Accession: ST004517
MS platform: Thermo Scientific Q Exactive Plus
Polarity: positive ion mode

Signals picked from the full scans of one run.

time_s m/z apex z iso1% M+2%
664 575.1560 7.8e5 1 35 -
664 442.3163 7.8e5 - - -
664 582.1669 7.6e5 - - -
664 578.7616 7.2e5 - - -
664 568.5460 7.0e5 - - -
664 581.7654 6.5e5 - - -
664 574.9551 6.5e5 - - -
664 389.2685 6.4e5 - - -
664 575.3565 5.9e5 - - -
664 572.1520 5.3e5 - - -
664 568.7467 5.0e5 - - -
664 585.9740 4.8e5 - - -
664 582.3685 4.7e5 - - -
664 549.3387 4.7e5 2 63 -
665 513.6378 2.8e6 3 71 -
665 557.8497 1.2e6 2 97 -
665 761.4393 1.2e6 2 74 -
665 570.5576 1.2e6 - - -
665 570.7582 8.7e5 - - -
665 570.3569 8.4e5 - - -
665 507.9624 7.9e5 3 85 -
665 502.2864 7.7e5 3 66 -
665 496.6113 6.1e5 3 95 -
665 553.8441 5.1e5 - - -
665 553.5928 4.8e5 2 71 -
665 305.1860 4.8e5 - - -
665 556.9361 4.7e5 - - -
665 541.0737 4.7e5 - - -
665 467.2571 4.5e5 2 50 -
665 570.9594 4.5e5 - - -
666 594.3773 2.3e6 - - -
666 594.1769 2.3e6 - - -
666 593.9762 1.6e6 - - -
666 594.5783 1.3e6 - - -
666 469.6118 1.2e6 3 79 -
666 577.1501 1.1e6 1 27 -
666 590.7718 1.0e6 - - -
666 580.5556 9.6e5 - - -
666 580.3560 8.9e5 1 37 -
666 587.3664 8.6e5 - - -
666 576.9490 8.3e5 1 45 -
666 583.9609 8.2e5 1 47 95
666 590.9721 8.1e5 - - -
666 580.7561 7.9e5 - - -
666 577.3506 7.8e5 - - -
666 590.5707 7.8e5 - - -
666 594.7791 7.3e5 - - -
666 587.5670 6.9e5 - - -
666 591.1728 6.5e5 - - -
666 244.1909 6.4e5 - - -
666 584.1617 6.4e5 - - -
666 724.4031 6.2e5 2 71 -
666 583.7600 6.2e5 - - -
666 587.1656 6.1e5 - - -
666 560.3426 5.9e5 - - -
666 577.5520 4.9e5 - - -
666 226.1803 4.8e5 - - -
666 463.9364 4.6e5 3 63 -
666 580.9569 4.6e5 - - -
666 539.5818 4.6e5 - - -
667 355.2631 3.2e6 1 25 -
667 602.9822 2.7e6 - - -
667 603.1828 2.2e6 - - -
667 426.3214 2.0e6 - - -
667 569.1070 1.9e6 - - -
667 568.8562 1.6e6 2 62 -
667 602.7814 1.6e6 - - -
667 579.3626 1.4e6 2 107 -
667 603.3835 1.1e6 - - -
667 417.3363 1.1e6 - - -
667 453.3573 9.2e5 - - -
667 579.5635 9.0e5 - - -
667 599.5769 8.9e5 - - -
667 596.1717 8.2e5 - - -
667 579.1620 7.9e5 - - -
667 586.1560 7.7e5 - - -
667 599.7778 7.1e5 - - -
667 592.9671 6.5e5 - - -
667 579.7645 5.9e5 - - -
667 564.8508 5.8e5 - - -
667 392.2876 5.6e5 - - -
667 589.7623 5.0e5 - - -
667 569.6084 4.7e5 - - -
667 435.3468 4.7e5 - - -
667 556.3388 4.7e5 1 55 -
667 586.3575 4.5e5 - - -
667 528.3129 3.5e6 3 80 -
667 591.3179 1.4e6 - - -
667 588.1678 1.2e6 - - -
667 522.6377 1.1e6 3 69 -
667 516.9618 1.1e6 3 68 -
667 588.3687 9.9e5 - - -
667 589.3606 8.7e5 1 29 -
667 589.5615 8.3e5 - - -
667 783.4527 8.3e5 2 89 -
667 587.9672 8.1e5 - - -
667 424.3056 7.6e5 - - -
667 511.6210 7.6e5 3 54 -
667 596.3722 7.2e5 - - -
667 592.7663 7.1e5 1 45 78
